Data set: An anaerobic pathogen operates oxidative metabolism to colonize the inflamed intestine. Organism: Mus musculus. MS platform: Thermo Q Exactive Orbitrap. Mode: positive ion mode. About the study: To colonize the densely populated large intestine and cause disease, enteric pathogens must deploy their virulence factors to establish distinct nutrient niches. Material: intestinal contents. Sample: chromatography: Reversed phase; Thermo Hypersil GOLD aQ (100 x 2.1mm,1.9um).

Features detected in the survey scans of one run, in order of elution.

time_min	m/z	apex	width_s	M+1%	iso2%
7.04	85.085	8.9e5	2	-	-
7.04	118.086	1.7e6	1	-	-
7.04	565.155	1.7e6	4	30	-
7.04	631.366	9.4e5	3	29	-
7.07	118.086	1.6e6	2	-	-
7.08	74.096	1.2e6	5	-	-
7.09	118.086	1.7e6	2	-	-
7.10	245.186	3.2e6	3	13	-
7.11	444.282	1.0e6	3	21	4
7.11	685.375	7.3e5	3	69	-
7.17	211.133	4.4e6	3	13	1
7.17	193.123	3.3e6	3	14	-
7.17	620.854	1.8e6	3	58	-
7.17	274.201	9.3e5	3	17	-
7.17	246.170	2.3e6	3	13	-
7.17	146.060	2.3e6	1	-	-
7.19	174.055	1.8e6	1	-	-
7.19	360.213	7.7e5	3	18	18
7.20	495.772	4.5e6	2	47	-
7.21	248.114	1.3e6	3	14	6
7.21	405.106	7.8e5	3	27	-
7.21	83.061	9.0e5	3	-	-
7.21	460.277	7.9e5	2	-	-
7.21	435.258	1.7e6	3	48	-
7.22	214.048	6.6e6	3	12	-
7.22	174.055	2.8e6	2	13	-
7.22	118.086	1.9e6	7	-	-
7.23	74.096	1.4e6	1	-	-
7.23	330.239	1.6e6	3	15	-
7.25	193.069	1.8e6	1	-	-
7.25	74.096	1.6e6	7	-	-
7.25	279.170	1.5e6	3	16	-
7.25	83.061	7.5e5	2	-	-
7.26	692.383	9.5e5	3	63	-
7.27	499.767	7.3e5	4	45	-
7.29	565.155	1.0e6	6	-	-
7.30	315.166	7.3e5	3	14	-
7.31	85.085	8.6e5	2	-	-
7.31	83.061	7.9e5	4	-	-
7.36	460.277	1.2e6	2	43	-
7.36	83.061	7.9e5	2	-	-
7.38	209.117	2.4e6	2	14	-
7.38	303.134	7.5e5	3	20	-
7.39	85.085	1.0e6	5	-	-
7.39	458.265	2.1e6	4	29	-
7.39	227.128	1.1e6	3	13	-
7.39	247.646	7.3e5	4	-	-
7.40	382.150	2.2e6	3	22	-
7.40	171.138	7.5e5	3	16	-
7.42	316.121	1.6e6	3	15	6
7.43	118.086	1.9e6	7	-	-
7.43	292.171	7.4e5	3	29	-
7.43	258.134	7.9e5	3	14	-
7.44	241.107	1.3e6	3	14	-
7.45	247.144	3.6e6	10	36	-
7.46	227.128	3.5e6	1	-	-
7.46	730.424	8.0e5	2	39	8
7.46	349.151	2.0e6	3	16	-
7.46	338.171	1.3e6	3	19	-
7.46	365.716	1.0e6	2	39	-
7.47	85.085	8.5e5	2	-	-
7.48	232.154	1.3e6	3	10	-
7.48	74.096	1.2e6	1	-	-
7.48	83.061	8.8e5	5	-	-
7.49	85.085	9.2e5	2	-	-
7.50	272.186	1.8e6	3	14	-
7.50	74.096	1.5e6	2	-	-
7.50	249.110	1.3e6	3	13	-
7.50	330.239	8.2e5	3	21	-
7.50	244.154	7.6e5	3	-	-
7.50	83.061	8.7e5	2	-	-
7.53	417.235	2.9e6	3	43	-
7.53	74.096	1.4e6	4	-	-
7.53	315.166	1.2e6	3	14	-
7.57	83.061	9.4e5	5	-	-
7.58	550.807	1.5e6	2	47	-
7.59	440.187	1.7e6	4	17	-
7.59	183.092	1.0e6	3	-	-
7.60	439.184	6.7e6	4	-	-
7.60	855.379	8.6e5	3	51	19
7.60	380.134	8.2e5	3	23	-
7.60	118.086	1.9e6	2	-	-
7.60	415.186	9.9e5	3	-	-
7.61	410.227	8.2e5	3	53	-
7.61	258.207	3.3e6	3	16	-
7.64	366.155	9.1e5	3	18	-
7.65	428.275	8.3e5	3	47	-
7.66	279.171	2.3e6	3	16	-
7.66	330.239	1.0e6	3	19	-
7.67	74.096	1.3e6	5	-	-
7.68	118.086	1.6e6	2	-	-
7.72	74.096	1.8e6	4	-	-
7.73	565.155	1.4e6	3	24	6
7.74	883.533	1.9e6	2	56	20
7.74	294.218	8.2e5	3	14	-
7.74	464.252	1.6e6	3	28	-
7.74	118.086	1.9e6	9	-	-
7.74	110.565	1.0e6	3	-	-
7.74	698.806	8.0e5	4	73	-
7.74	107.049	7.8e5	3	-	-
7.75	476.307	7.3e5	3	23	-
7.78	378.118	9.9e5	3	20	-
7.80	83.061	8.2e5	3	-	-
7.81	258.207	9.4e5	3	17	-
7.84	272.113	3.8e6	3	14	1
7.84	300.144	1.6e6	3	15	-
7.84	356.205	9.6e5	3	35	-
7.86	74.096	9.3e5	2	-	-
7.87	437.265	1.0e6	3	44	-
7.88	555.252	2.5e6	3	22	8
7.88	577.234	1.8e6	3	22	7
7.91	413.174	1.2e6	3	21	5
7.91	349.151	1.1e6	3	17	3
7.93	74.096	1.4e6	5	-	-
7.94	321.217	1.1e6	3	22	-
7.98	85.085	7.7e5	4	-	-
7.99	118.086	1.7e6	2	-	-
8.00	74.096	1.5e6	7	-	-
8.01	118.086	1.8e6	2	-	-
8.02	459.180	3.7e6	3	23	4
8.02	481.162	1.8e6	3	22	4
8.02	316.223	8.8e5	3	20	-
8.02	323.195	9.0e5	3	6	-
8.02	83.061	8.7e5	10	-	-
8.03	342.202	7.4e5	4	19	-
8.03	645.382	5.5e6	3	32	6
8.03	472.281	4.0e6	3	30	4
8.03	667.364	1.2e6	3	28	7
8.03	374.229	7.4e5	3	19	6
8.04	297.145	3.6e6	3	15	1
8.04	319.127	1.4e6	3	15	-
8.05	332.218	8.1e5	3	17	-
8.06	83.061	7.8e5	6	-	-
8.10	302.208	1.0e6	4	16	-
8.11	279.170	1.2e6	3	17	-
8.13	74.096	1.8e6	3	-	-
8.14	366.181	9.5e5	3	24	2
8.15	442.270	2.3e6	4	25	2
8.17	85.085	7.3e5	2	-	-
8.20	83.061	8.2e5	7	-	-
8.20	118.086	1.7e6	7	-	-
8.22	85.085	7.4e5	3	-	-
8.23	279.170	1.1e6	3	16	-
8.23	338.723	9.1e5	3	41	-
8.25	74.096	1.2e6	11	-	-
8.25	118.086	1.7e6	6	-	-
8.26	322.186	2.1e6	3	15	-
8.26	299.110	1.5e6	3	15	-
8.26	277.128	1.3e6	3	13	-
8.27	83.061	8.6e5	3	-	-
8.31	323.160	1.1e6	3	18	-
8.33	83.061	8.1e5	2	-	-
8.35	162.055	9.1e5	3	10	-
8.35	83.061	7.6e5	5	-	-
8.37	697.817	1.0e6	5	68	-
8.37	706.330	1.0e6	5	69	-
8.37	118.086	1.8e6	4	-	-
8.38	332.218	1.1e6	3	17	-
8.38	74.096	1.3e6	4	-	-
8.41	118.086	1.8e6	4	-	-
8.41	491.737	7.9e5	3	50	-
8.42	83.061	8.3e5	2	-	-
8.42	271.060	2.9e6	3	17	1
8.44	323.160	1.7e6	3	17	-
8.47	83.061	8.5e5	3	-	-
8.47	118.086	1.9e6	2	-	-
8.47	439.186	1.0e6	3	23	-
8.48	373.244	8.1e5	3	17	-
8.49	83.061	1.0e6	3	-	-
8.51	348.208	2.1e6	3	38	-
8.51	423.189	3.7e6	3	24	3
8.51	463.787	1.2e6	3	51	-
8.51	695.409	8.0e5	3	-	-
8.52	235.108	3.1e6	3	13	-
8.53	118.086	1.9e6	4	-	-
8.54	74.096	1.5e6	3	-	-
8.57	74.096	1.5e6	3	-	-
8.59	380.218	7.3e5	3	21	-
8.60	118.086	1.8e6	3	-	-
8.62	501.285	7.6e5	3	45	-
8.62	403.255	3.0e6	3	19	2
8.62	74.096	1.6e6	4	-	-
8.63	520.281	3.0e6	3	32	6
8.65	397.179	1.3e6	4	22	5
8.69	558.296	9.8e5	3	26	6
8.70	83.061	8.4e5	3	-	-
8.73	361.216	1.8e6	3	38	-
8.73	692.339	1.4e6	3	117	-
8.73	453.234	1.2e6	3	22	-
8.73	85.085	7.2e5	2	-	-
8.77	118.086	1.9e6	11	-	-
8.78	74.096	1.2e6	5	-	-
8.79	83.061	8.1e5	5	-	-
8.79	224.038	1.4e6	3	10	4
8.80	335.164	1.4e6	3	16	-
8.80	344.254	8.4e5	3	19	-
8.80	232.097	1.9e6	2	15	-
8.81	83.061	7.7e5	1	-	-
8.82	118.086	1.8e6	4	-	-
8.84	83.061	7.9e5	2	-	-
